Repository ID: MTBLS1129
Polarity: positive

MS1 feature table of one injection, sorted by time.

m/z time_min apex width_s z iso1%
849.963 3.34 7.0e3 3 - -
705.728 3.34 5.8e3 4 - -
858.414 3.34 6.5e3 2 - -
240.150 3.35 1.8e4 3 - -
467.300 3.35 1.7e4 2 2 43
458.786 3.35 6.5e3 2 2 48
715.506 3.35 6.0e3 2 - -
764.322 3.35 5.8e3 3 - -
846.170 3.35 5.3e4 4 - -
469.780 3.35 7.8e3 2 2 46
769.787 3.35 6.3e3 5 - -
944.070 3.36 6.7e3 2 3 91
944.287 3.36 6.4e3 5 - -
940.066 3.36 4.6e4 5 - -
939.956 3.36 4.3e4 4 - -
939.850 3.36 3.5e4 3 3 98
846.374 3.36 2.5e4 6 - -
940.292 3.36 2.4e4 6 - -
940.404 3.36 1.8e4 3 - -
942.398 3.37 8.4e3 2 - -
944.177 3.37 6.9e3 5 - -
998.559 3.38 2.0e4 3 1 10
998.880 3.38 1.8e4 3 - -
887.951 3.38 1.2e4 3 - -
999.068 3.38 1.0e4 3 - -
489.313 3.38 1.9e4 2 2 44
480.802 3.38 6.3e3 2 - -
255.942 3.39 1.1e4 3 - -
491.790 3.39 8.3e3 2 2 54
754.963 3.39 1.3e4 2 - -
922.617 3.39 1.1e4 4 - -
922.504 3.39 1.0e4 3 - -
692.133 3.39 8.6e3 3 - -
922.840 3.39 6.3e3 3 - -
830.460 3.40 1.7e4 2 - -
755.146 3.40 1.1e4 2 - -
922.731 3.40 8.6e3 3 - -
933.003 3.41 1.0e4 3 - -
427.676 3.41 6.4e3 2 2 42
991.565 3.41 6.1e3 3 - -
511.327 3.42 2.2e4 2 2 44
513.804 3.42 1.1e4 2 - -
502.816 3.42 6.2e3 2 - -
203.063 3.43 1.2e4 3 1 15
805.184 3.43 7.8e3 2 - -
805.390 3.43 7.5e3 2 - -
805.590 3.44 7.5e3 1 - -
805.785 3.44 6.7e3 1 - -
533.342 3.45 2.6e4 2 2 45
535.818 3.45 1.3e4 2 - -
835.158 3.47 3.1e4 3 - -
904.578 3.47 2.0e4 3 - -
904.748 3.47 1.1e4 4 - -
904.496 3.47 2.1e4 3 - -
557.830 3.47 1.4e4 2 2 52
904.830 3.47 7.5e3 2 - -
563.119 3.47 7.3e3 2 - -
775.574 3.48 3.2e4 3 - -
555.353 3.48 2.8e4 2 2 53
678.629 3.48 1.8e4 3 - -
775.858 3.48 8.5e3 3 - -
546.840 3.48 6.2e3 2 - -
904.666 3.48 1.5e4 4 - -
304.247 3.48 8.4e3 2 - -
229.139 3.48 7.5e3 3 - -
262.073 3.49 1.9e4 3 1 11
284.054 3.49 1.8e4 3 - -
687.711 3.49 1.5e4 2 3 64
687.543 3.49 1.1e4 2 3 96
825.050 3.49 8.7e3 5 - -
825.246 3.49 8.4e3 3 - -
825.452 3.49 7.0e3 5 - -
577.367 3.50 3.0e4 2 2 57
579.846 3.50 1.4e4 2 2 60
331.209 3.50 1.1e4 4 - -
139.987 3.51 5.9e3 98 - -
231.907 3.52 1.1e4 7 - -
188.917 3.52 1.0e4 2 - -
101.949 3.52 1.0e4 4 - -
280.097 3.52 8.8e3 1 - -
273.955 3.52 5.7e3 17 - -
156.041 3.52 8.7e3 124 - -
272.936 3.52 7.2e3 3 - -
599.379 3.53 2.9e4 2 2 58
601.855 3.53 1.2e4 2 2 68
171.148 3.54 4.6e4 2 1 9
712.045 3.55 1.2e4 2 3 114
687.883 3.55 7.1e3 3 - -
621.392 3.55 2.7e4 2 2 62
678.374 3.55 7.9e3 2 - -
678.770 3.56 1.2e4 2 - -
623.869 3.56 1.1e4 2 2 61
847.964 3.56 1.0e4 2 2 66
678.972 3.56 9.6e3 1 - -
848.215 3.56 9.4e3 2 - -
286.200 3.56 6.9e3 2 - -
645.884 3.57 1.2e4 2 2 56
643.406 3.58 2.5e4 2 2 64
429.272 3.58 5.8e3 2 3 62
272.933 3.58 7.7e3 22 - -
